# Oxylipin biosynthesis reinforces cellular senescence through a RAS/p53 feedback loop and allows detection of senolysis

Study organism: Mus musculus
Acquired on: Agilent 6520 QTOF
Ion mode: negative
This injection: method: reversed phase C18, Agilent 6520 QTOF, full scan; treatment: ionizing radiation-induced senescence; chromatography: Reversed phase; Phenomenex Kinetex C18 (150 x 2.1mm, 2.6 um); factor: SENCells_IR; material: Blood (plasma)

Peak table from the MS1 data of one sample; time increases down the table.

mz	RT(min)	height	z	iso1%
768.864	25.29	1.0e3	-	-
967.160	25.30	2.2e3	-	-
859.541	25.30	1.8e3	-	-
293.179	25.30	1.5e3	-	-
969.620	25.30	1.1e3	-	-
920.566	25.30	8.7e2	-	-
495.419	25.32	1.4e3	-	-
321.176	25.32	1.3e3	-	-
429.328	25.32	8.1e2	-	-
169.156	25.32	7.7e2	-	-
699.554	25.34	1.8e3	-	-
137.095	25.34	1.5e3	-	-
131.070	25.34	1.3e3	-	-
167.105	25.34	1.2e3	-	-
304.236	25.34	1.1e3	-	-
114.065	25.34	9.8e2	-	-
741.506	25.34	9.1e2	-	-
121.065	25.34	8.3e2	-	-
213.143	25.35	2.3e3	-	-
595.476	25.35	1.7e3	-	-
569.390	25.35	1.6e3	-	-
257.170	25.35	1.6e3	-	-
424.382	25.35	1.6e3	-	-
849.557	25.35	1.3e3	-	-
443.332	25.35	1.2e3	-	-
673.387	25.35	1.1e3	-	-
503.358	25.37	1.8e3	-	-
171.098	25.37	1.3e3	-	-
774.546	25.37	1.3e3	1	74
539.413	25.37	7.7e2	-	-
490.328	25.39	2.1e3	-	-
143.070	25.39	1.7e3	-	-
794.559	25.39	1.7e3	1	56
429.333	25.39	9.2e2	-	-
766.375	25.40	1.4e3	-	-
772.524	25.40	1.3e3	-	-
871.543	25.40	1.2e3	-	-
460.333	25.40	1.1e3	-	-
411.318	25.40	1.1e3	-	-
916.595	25.40	1.0e3	-	-
551.411	25.40	9.9e2	-	-
419.329	25.40	9.9e2	-	-
243.146	25.40	8.8e2	-	-
297.256	25.42	1.7e3	-	-
341.242	25.42	1.1e3	-	-
477.388	25.42	9.8e2	-	-
803.584	25.42	9.0e2	-	-
110.987	25.44	1.8e3	-	-
179.106	25.44	1.6e3	-	-
177.092	25.44	9.1e2	-	-
345.277	25.44	9.0e2	-	-
177.126	25.44	8.6e2	-	-
844.534	25.45	2.0e3	-	-
824.452	25.45	1.4e3	-	-
525.375	25.45	1.3e3	-	-
231.126	25.45	1.3e3	-	-
777.528	25.45	1.1e3	-	-
756.533	25.45	9.5e2	-	-
897.567	25.45	8.0e2	-	-
736.537	25.47	1.4e3	-	-
165.091	25.47	1.2e3	-	-
441.326	25.47	9.0e2	-	-
187.061	25.47	8.7e2	-	-
563.452	25.47	8.3e2	-	-
553.397	25.47	8.1e2	-	-
869.593	25.47	8.1e2	-	-
505.396	25.47	8.0e2	-	-
381.332	25.49	1.9e3	-	-
159.067	25.49	1.8e3	-	-
181.119	25.49	1.5e3	-	-
174.966	25.49	1.2e3	-	-
101.023	25.49	1.2e3	-	-
149.095	25.49	8.0e2	-	-
107.051	25.49	8.0e2	-	-
804.517	25.50	1.4e3	-	-
339.237	25.50	1.2e3	-	-
315.145	25.50	1.2e3	-	-
860.546	25.50	1.1e3	-	-
837.599	25.50	9.2e2	-	-
409.328	25.52	1.6e3	-	-
185.081	25.52	1.4e3	-	-
341.235	25.52	1.4e3	-	-
359.289	25.52	9.4e2	-	-
848.576	25.52	8.6e2	-	-
171.101	25.54	1.8e3	-	-
437.338	25.54	1.1e3	-	-
257.171	25.54	1.1e3	-	-
93.033	25.54	9.3e2	-	-
868.561	25.55	2.2e3	-	-
341.228	25.55	2.1e3	-	-
737.527	25.55	2.0e3	1	36
425.324	25.55	2.0e3	-	-
539.405	25.55	1.5e3	-	-
455.315	25.55	1.3e3	-	-
740.541	25.55	1.1e3	-	-
923.622	25.55	1.1e3	-	-
838.563	25.55	1.1e3	-	-
494.423	25.55	9.3e2	-	-
284.931	25.57	1.8e3	-	-
167.106	25.57	1.5e3	-	-
